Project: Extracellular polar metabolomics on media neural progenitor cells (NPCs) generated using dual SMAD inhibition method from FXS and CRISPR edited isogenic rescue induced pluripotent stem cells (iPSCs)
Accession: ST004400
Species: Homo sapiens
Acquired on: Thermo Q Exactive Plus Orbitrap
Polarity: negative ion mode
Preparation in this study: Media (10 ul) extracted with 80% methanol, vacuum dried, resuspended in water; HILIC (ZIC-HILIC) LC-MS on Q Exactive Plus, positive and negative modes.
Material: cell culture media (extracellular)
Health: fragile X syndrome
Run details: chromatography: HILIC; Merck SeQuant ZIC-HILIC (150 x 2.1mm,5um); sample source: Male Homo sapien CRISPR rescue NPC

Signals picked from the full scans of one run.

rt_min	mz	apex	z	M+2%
8.16	134.046	5.3e6	-	-
8.16	195.050	3.1e6	-	-
8.16	313.113	3.1e6	-	-
8.16	162.048	8.1e5	-	-
8.16	200.056	7.3e5	-	-
8.18	145.061	3.0e8	1	1
8.18	127.050	2.8e7	1	-
8.18	124.006	6.8e6	1	5
8.18	109.039	2.4e6	-	-
8.18	146.058	2.4e6	-	-
8.18	101.071	1.6e6	-	-
8.18	121.028	1.5e6	-	-
8.18	125.035	1.3e6	-	-
8.20	165.018	2.0e6	1	-
8.20	82.028	1.5e6	-	-
8.20	167.043	8.1e5	-	-
8.23	128.034	2.8e7	1	2
8.23	89.023	8.7e6	-	-
8.23	290.088	2.6e6	1	3
8.23	145.055	2.0e6	-	-
8.23	145.066	1.3e6	-	-
8.27	134.046	5.1e6	-	-
8.27	130.086	9.6e5	-	-
8.27	75.007	8.7e5	-	-
8.30	466.124	2.1e6	-	-
8.30	145.056	1.0e6	-	-
8.32	131.045	1.2e7	1	2
8.32	319.027	2.1e6	1	8
8.32	113.034	2.0e6	1	-
8.32	114.018	1.0e6	-	-
8.33	487.178	2.0e7	1	4
8.34	161.045	8.0e6	-	-
8.34	106.040	6.2e6	1	3
8.34	118.040	9.4e5	-	-
8.37	89.023	6.4e6	-	-
8.37	107.035	4.4e6	1	-
8.37	109.039	2.4e6	-	-
8.37	132.056	1.9e6	1	-
8.37	145.051	1.7e6	-	-
8.37	83.024	1.3e6	-	-
8.37	121.051	8.3e5	-	-
8.37	91.029	7.7e5	-	-
8.37	122.035	7.6e5	-	-
8.37	148.051	7.5e5	-	-
8.37	92.024	7.4e5	-	-
8.37	473.163	3.9e6	1	-
8.39	94.979	3.4e7	-	-
8.39	341.109	7.4e6	1	-
8.39	154.946	2.1e6	-	-
8.40	377.086	2.4e6	1	33
8.42	134.046	5.3e6	-	-
8.42	96.976	1.3e6	-	-
8.44	76.969	8.9e6	-	-
8.49	89.023	5.8e6	-	-
8.51	130.086	8.5e5	-	-
8.54	104.034	8.5e6	-	-
8.54	154.946	5.4e6	-	-
8.56	134.046	5.3e6	-	-
8.56	125.023	1.5e6	-	-
8.56	113.023	1.0e6	-	-
8.56	446.152	7.5e5	1	4
8.58	74.023	4.6e6	-	-
8.61	94.979	3.5e7	-	-
8.61	76.969	9.3e6	-	-
8.61	133.013	2.1e6	-	-
8.61	95.979	2.0e6	-	-
8.61	254.067	7.4e5	-	-
8.63	104.034	1.8e7	1	-
8.63	278.001	2.5e6	-	-
8.65	146.045	1.2e6	1	-
8.70	174.040	1.4e7	1	1
8.70	107.035	2.8e6	-	-
8.70	113.023	1.1e6	-	-
8.70	130.050	1.1e6	1	-
8.75	89.023	5.7e6	-	-
8.75	130.086	9.1e5	-	-
8.77	94.979	3.2e7	-	-
8.77	172.957	1.6e7	-	-
8.77	232.924	4.0e6	-	-
8.77	147.029	1.9e6	-	-
8.77	173.957	1.8e6	1	-
8.77	247.039	9.8e5	1	5
8.77	208.934	9.3e5	-	-
8.80	154.946	6.4e6	-	-
8.80	101.023	1.3e6	-	-
8.82	106.040	4.9e6	-	-
8.82	161.045	4.4e6	-	-
8.82	107.035	3.4e6	-	-
8.87	89.023	4.8e6	-	-
8.87	292.892	1.5e6	-	-
8.87	310.902	1.0e6	-	-
8.92	134.046	5.5e6	-	-
8.92	87.007	3.4e6	-	-
8.95	363.984	8.8e5	1	-
8.97	190.017	4.9e6	-	-
8.99	87.007	1.7e7	-	-
8.99	112.039	1.2e7	1	1
8.99	125.023	1.4e6	-	-
8.99	101.023	9.8e5	-	-
9.01	76.969	7.8e6	-	-
9.04	175.024	2.5e7	1	1
9.04	113.023	3.3e6	1	-
9.04	157.013	3.0e6	1	-
9.06	87.007	2.0e7	1	1
9.06	154.946	2.4e6	-	-
9.09	130.086	7.5e5	-	-
9.11	117.018	3.0e6	-	-
9.11	83.024	8.7e5	-	-
9.18	94.979	3.3e7	-	-
9.18	106.040	3.6e6	-	-
9.18	96.976	1.3e6	-	-
9.21	76.969	8.6e6	-	-
9.23	113.023	1.5e6	-	-
9.25	191.019	7.7e5	-	-
9.28	129.018	8.7e5	-	-
9.30	154.946	6.9e6	-	-
9.30	134.046	4.9e6	-	-
9.30	145.013	3.0e6	1	-
9.33	76.969	8.3e6	-	-
9.33	101.023	2.6e6	1	-
9.35	94.979	3.2e7	-	-
9.42	89.023	4.6e6	-	-
9.42	106.040	3.9e6	-	-
9.47	134.046	4.9e6	-	-
9.47	292.892	2.1e6	-	-
9.47	310.902	1.4e6	-	-
9.49	94.979	3.0e7	-	-
9.49	76.969	8.0e6	-	-
9.49	154.946	7.8e6	-	-
9.54	125.023	1.1e6	-	-
9.57	89.023	4.7e6	-	-
9.57	107.035	3.6e6	-	-
9.57	130.086	8.0e5	-	-
9.57	121.051	7.8e5	-	-
9.64	133.013	1.4e7	1	1
9.64	115.002	2.0e6	1	-
9.69	179.055	7.4e6	1	-
9.69	154.946	7.1e6	-	-
9.69	134.046	4.9e6	-	-
9.69	113.023	7.7e5	-	-
9.71	89.023	5.0e6	-	-
9.71	107.035	2.1e6	-	-
9.76	154.946	8.0e6	-	-
9.76	125.023	1.4e6	-	-
9.78	94.979	3.2e7	-	-
9.78	134.046	5.0e6	-	-
9.78	106.040	3.2e6	-	-
9.83	172.957	2.1e7	1	-
9.83	76.969	7.9e6	-	-
9.90	89.023	4.2e6	-	-
9.90	174.954	1.5e6	-	-
9.90	125.023	1.2e6	-	-
9.90	135.029	9.6e5	-	-
9.97	154.946	8.4e6	-	-
9.97	232.925	5.0e6	-	-
9.97	192.087	9.7e5	-	-
10.00	335.158	8.7e5	1	2
10.02	94.979	2.9e7	-	-
10.04	83.024	9.6e5	-	-
10.07	76.969	8.0e6	-	-
10.07	106.040	5.2e6	1	-
10.07	173.957	2.2e6	1	-
10.07	145.051	1.3e6	1	-
10.07	307.151	7.5e5	-	-
10.14	281.108	1.5e6	1	5
10.16	263.097	1.1e6	1	-
10.16	155.946	8.6e5	-	-
10.16	233.924	7.9e5	1	-
10.19	134.046	4.8e6	-	-
10.26	94.979	3.0e7	1	-
10.26	89.023	4.1e6	-	-
10.31	96.976	1.2e6	-	-
10.31	219.562	8.8e5	1	-
10.31	440.133	6.2e6	1	3
10.35	76.969	7.4e6	-	-
10.35	134.046	4.9e6	-	-
10.38	94.979	3.2e7	-	-
10.38	199.969	1.3e6	1	7
10.40	154.946	7.7e6	-	-
10.40	89.023	3.8e6	-	-
10.43	125.023	1.3e6	-	-
10.45	106.040	5.0e6	-	-
10.45	107.035	3.8e6	1	-
10.45	121.051	8.5e5	-	-
10.47	154.946	8.0e6	-	-
10.50	134.046	5.0e6	-	-
10.57	76.969	6.8e6	-	-
10.59	89.023	3.7e6	-	-
10.62	154.946	7.4e6	-	-
10.62	134.046	5.1e6	-	-
10.69	94.979	2.8e7	-	-
10.69	76.969	7.1e6	-	-
10.71	106.040	4.4e6	-	-
10.71	96.959	3.6e6	-	-
10.71	208.934	1.0e6	-	-
10.71	83.024	9.1e5	-	-
10.72	484.880	7.5e5	1	19
10.74	161.045	3.8e6	-	-
10.74	88.987	2.5e6	-	-
10.74	135.944	2.3e6	-	-
10.74	406.903	2.2e6	1	14
10.74	311.169	8.1e5	1	6
10.74	137.939	8.1e5	-	-
10.74	98.954	7.9e5	-	-
10.74	325.185	7.5e5	1	5
10.74	254.991	4.8e6	1	1
10.74	410.946	7.4e5	1	-
10.76	332.969	1.6e6	1	3
10.76	270.926	8.7e5	-	-
10.76	348.903	8.3e5	1	10
10.79	96.959	8.0e7	-	-
10.79	134.046	5.4e6	-	-
10.83	216.909	1.1e6	-	-
10.86	96.959	1.1e8	1	5
10.86	174.937	2.3e7	-	-
10.86	194.927	1.7e7	-	-
10.86	76.969	6.6e6	-	-
10.86	196.923	1.6e6	-	-
10.86	176.933	1.5e6	-	-
10.86	138.970	1.3e6	-	-
10.86	97.958	9.3e5	-	-
10.88	106.040	4.2e6	-	-
10.88	175.936	1.4e6	-	-
10.88	109.039	9.9e5	-	-
10.95	113.023	8.7e5	1	-
10.98	252.915	5.7e6	-	-
10.98	270.926	1.1e6	-	-
10.98	191.019	1.1e6	1	-
11.00	135.944	2.7e6	-	-
11.00	348.903	1.1e6	1	13
11.00	137.939	1.0e6	-	-
11.01	311.169	8.0e5	1	5
11.01	325.185	7.7e5	1	5
11.03	154.946	6.3e6	-	-
11.03	406.903	3.1e6	1	14
11.03	484.880	1.2e6	1	18
11.05	94.979	3.1e7	-	-
11.05	76.969	7.9e6	-	-
11.05	208.934	9.2e5	-	-
11.10	134.046	5.2e6	-	-
11.10	134.035	7.4e5	-	-
11.12	106.040	6.5e6	-	-
11.12	107.035	4.2e6	-	-
11.12	292.892	1.9e6	-	-
11.12	109.039	1.7e6	1	-
11.12	145.051	1.7e6	1	4
11.12	148.051	8.9e5	-	-
11.12	157.051	7.9e5	-	-
11.12	131.035	7.6e5	-	-
11.12	136.051	7.6e5	-	-
11.17	89.023	3.8e6	-	-
11.19	125.023	1.2e6	-	-
11.34	76.969	7.2e6	-	-
11.36	134.046	5.7e6	-	-
11.39	94.979	2.8e7	-	-
11.39	172.957	2.0e7	-	-
11.39	310.903	1.3e6	-	-
11.58	89.023	3.6e6	-	-
11.60	76.969	6.8e6	-	-
11.60	131.034	9.8e5	1	-
11.60	130.040	7.5e5	-	-
11.63	94.979	2.4e7	-	-
11.70	94.979	2.8e7	-	-
11.72	107.035	5.2e6	1	-
11.72	132.056	2.3e6	1	-
11.72	131.034	1.3e6	-	-
11.72	121.051	1.1e6	-	-
11.72	91.029	1.1e6	-	-
11.72	118.040	1.0e6	-	-
11.72	122.035	1.0e6	-	-
11.72	133.051	8.6e5	-	-
11.72	134.035	8.5e5	-	-
11.75	134.046	5.4e6	-	-
11.77	94.979	2.6e7	-	-
11.77	172.957	1.8e7	-	-
11.92	172.957	1.8e7	-	-
11.92	134.046	5.4e6	-	-
11.94	94.979	2.6e7	-	-
11.94	76.969	6.6e6	-	-
12.09	94.979	2.3e7	1	-
12.11	134.046	5.4e6	-	-
12.21	76.969	6.1e6	-	-
12.30	134.046	5.8e6	-	-
12.33	94.979	2.5e7	-	-
12.38	91.029	9.4e5	-	-
12.42	172.957	2.0e7	-	-
12.47	89.023	3.3e6	-	-
12.52	94.979	2.6e7	-	-
12.52	145.097	1.3e7	1	-
12.52	76.969	6.3e6	-	-
12.52	319.064	2.1e6	-	-
12.52	155.946	8.4e5	-	-
12.64	89.023	3.4e6	-	-
12.69	94.979	2.6e7	-	-
12.76	134.046	5.5e6	-	-
12.76	173.103	2.0e6	-	-
12.86	172.957	2.1e7	-	-
12.86	154.946	8.3e6	-	-
12.86	134.046	5.6e6	-	-
12.90	109.039	1.5e6	-	-
12.98	94.979	2.6e7	1	-
12.98	89.023	3.3e6	-	-
13.00	192.087	1.4e6	1	-
13.00	369.198	1.1e6	-	-
13.02	173.103	2.0e7	1	-
13.02	76.969	6.3e6	-	-
13.02	131.081	5.8e6	1	-
13.12	76.969	5.8e6	-	-
13.24	94.979	2.5e7	-	-
13.36	76.969	5.6e6	-	-
13.38	94.979	2.4e7	-	-
13.53	112.936	4.1e6	-	-
13.60	94.979	2.2e7	-	-
13.60	134.046	5.7e6	-	-
13.65	76.969	5.4e6	-	-
13.72	76.969	5.5e6	-	-
13.77	94.979	2.4e7	-	-
13.84	134.046	5.7e6	-	-
13.87	172.957	1.8e7	-	-
13.91	91.029	8.4e5	-	-
13.96	134.046	5.7e6	-	-
14.01	94.979	2.2e7	-	-
14.08	94.979	2.0e7	-	-
14.13	76.969	5.1e6	-	-
14.30	94.979	2.3e7	1	-
14.30	154.946	6.2e6	-	-
14.30	134.046	5.7e6	-	-
14.37	94.992	7.8e5	-	-
14.40	172.957	1.7e7	-	-
14.40	76.969	5.2e6	-	-
14.44	94.992	7.5e5	-	-
14.49	134.046	5.8e6	-	-
14.52	91.029	8.1e5	-	-
14.61	134.046	5.9e6	-	-
14.64	94.979	2.3e7	-	-
14.66	76.969	5.5e6	-	-
14.73	134.046	6.1e6	-	-
14.73	94.992	9.0e5	-	-
14.78	94.979	2.2e7	1	-
14.81	134.046	5.8e6	-	-
14.85	94.992	8.6e5	-	-
15.05	94.979	2.2e7	-	-
15.05	91.029	8.6e5	-	-
15.14	134.046	6.1e6	-	-
15.17	91.029	8.7e5	-	-
15.22	76.969	4.7e6	-	-
15.26	134.046	6.0e6	-	-
15.29	94.979	2.1e7	-	-
15.39	91.029	8.0e5	-	-
15.41	94.979	2.1e7	-	-
15.48	94.979	2.1e7	-	-
15.55	154.946	5.1e6	-	-
15.63	94.979	1.9e7	-	-
15.65	134.046	5.9e6	-	-
15.77	172.957	1.3e7	-	-
15.77	154.946	4.9e6	-	-
15.80	94.979	2.0e7	-	-
15.80	134.046	6.0e6	-	-
15.82	83.024	1.6e6	-	-
15.84	94.992	1.2e6	-	-
15.94	154.946	4.9e6	-	-
16.01	94.979	2.0e7	-	-
16.06	484.881	1.2e6	-	-
16.11	94.979	2.1e7	-	-
16.28	94.979	1.9e7	-	-
16.28	134.046	6.3e6	-	-
16.35	94.992	1.4e6	-	-
